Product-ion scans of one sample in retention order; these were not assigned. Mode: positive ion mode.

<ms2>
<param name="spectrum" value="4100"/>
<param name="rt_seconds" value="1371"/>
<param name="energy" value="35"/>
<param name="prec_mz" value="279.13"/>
<mz_array>84.94 96.96 127.02 145.01 145.95 163.02 164.08 179.99 181.10 234.90 235.87 262.05 263.12</mz_array>
<intensity_array>3 1 3 15 2 40 2 92 7 14 2 100 14</intensity_array>
</ms2>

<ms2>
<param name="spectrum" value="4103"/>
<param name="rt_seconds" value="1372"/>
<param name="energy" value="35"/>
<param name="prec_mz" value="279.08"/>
<mz_array>84.96 97.07 127.05 144.98 146.07 162.34 163.05 164.06 180.04 181.06 234.83 236.03 262.05 263.23</mz_array>
<intensity_array>2 1 3 17 1 4 35 2 83 3 14 1 100 9</intensity_array>
</ms2>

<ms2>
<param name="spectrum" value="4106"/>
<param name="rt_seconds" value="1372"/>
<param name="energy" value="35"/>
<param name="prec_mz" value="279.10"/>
<mz_array>85.03 127.04 145.02 146.15 162.16 162.93 163.97 180.05 181.15 234.69 235.90 262.10 263.11</mz_array>
<intensity_array>2 2 18 1 4 40 2 85 5 14 1 100 10</intensity_array>
</ms2>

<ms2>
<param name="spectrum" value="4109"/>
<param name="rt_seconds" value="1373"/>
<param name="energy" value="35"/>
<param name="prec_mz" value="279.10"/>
<mz_array>85.00 127.05 142.16 145.01 162.35 163.00 164.11 180.04 181.17 234.86 262.08 263.10</mz_array>
<intensity_array>3 2 1 17 5 37 2 79 5 14 100 7</intensity_array>
</ms2>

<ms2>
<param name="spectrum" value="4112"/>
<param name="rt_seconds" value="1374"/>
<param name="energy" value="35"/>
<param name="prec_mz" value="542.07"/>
<mz_array>281.15 410.86 411.71</mz_array>
<intensity_array>4 7 100</intensity_array>
</ms2>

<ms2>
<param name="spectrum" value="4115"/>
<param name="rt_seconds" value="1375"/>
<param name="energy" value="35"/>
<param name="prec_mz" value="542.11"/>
<mz_array>281.07 410.62 411.67 412.66</mz_array>
<intensity_array>3 5 100 1</intensity_array>
</ms2>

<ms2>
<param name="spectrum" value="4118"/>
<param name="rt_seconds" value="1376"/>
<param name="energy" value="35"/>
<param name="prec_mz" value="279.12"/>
<mz_array>85.01 99.16 127.06 144.29 145.09 162.86 164.04 180.04 181.12 234.82 235.92 262.06 263.23</mz_array>
<intensity_array>2 1 2 1 19 38 1 85 4 13 1 100 13</intensity_array>
</ms2>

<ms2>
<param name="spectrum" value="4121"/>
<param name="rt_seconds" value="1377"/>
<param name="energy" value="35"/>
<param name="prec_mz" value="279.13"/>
<mz_array>85.01 98.00 99.02 117.13 126.97 145.06 146.01 162.51 163.12 164.08 180.03 181.10 234.84 236.05 261.42 262.12 263.15</mz_array>
<intensity_array>2 1 1 1 4 13 2 9 31 2 99 5 17 2 10 100 13</intensity_array>
</ms2>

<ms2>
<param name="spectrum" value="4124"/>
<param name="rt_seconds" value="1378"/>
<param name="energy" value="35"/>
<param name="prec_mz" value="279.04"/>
<mz_array>84.99 98.14 99.09 127.05 142.13 144.96 162.94 164.10 180.03 181.02 234.86 262.03 263.17</mz_array>
<intensity_array>2 1 1 2 1 15 33 2 76 4 13 100 7</intensity_array>
</ms2>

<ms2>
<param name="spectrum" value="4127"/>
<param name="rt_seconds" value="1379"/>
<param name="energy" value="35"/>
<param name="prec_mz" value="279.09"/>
<mz_array>85.05 99.07 127.09 145.00 162.39 163.07 163.92 180.07 181.16 230.63 234.79 235.93 244.22 262.08 263.14</mz_array>
<intensity_array>1 1 3 17 6 34 2 86 3 1 15 1 1 100 10</intensity_array>
</ms2>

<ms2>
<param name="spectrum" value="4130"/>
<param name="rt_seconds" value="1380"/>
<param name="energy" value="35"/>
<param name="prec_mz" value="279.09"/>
<mz_array>84.96 97.02 99.12 126.99 144.96 162.90 164.01 180.04 181.17 234.78 262.03 263.16</mz_array>
<intensity_array>1 1 1 2 14 41 1 86 5 14 100 11</intensity_array>
</ms2>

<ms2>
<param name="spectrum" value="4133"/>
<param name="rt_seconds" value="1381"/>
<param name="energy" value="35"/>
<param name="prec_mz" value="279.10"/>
<mz_array>85.04 97.94 99.07 127.04 142.12 144.97 145.99 162.87 164.05 179.95 181.06 230.63 234.31 234.95 235.99 262.01 263.11</mz_array>
<intensity_array>2 2 2 1 1 15 1 39 2 81 5 3 3 12 2 100 9</intensity_array>
</ms2>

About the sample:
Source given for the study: Lotus japonicus
Acquired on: LTQ-FT (Thermo Fisher Scientific)
Sample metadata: tissue: leaf; organism: Lotus japonicus; ecotype: B-129
Project: Metabolic profiling of flavonoids in Lotus japonicus
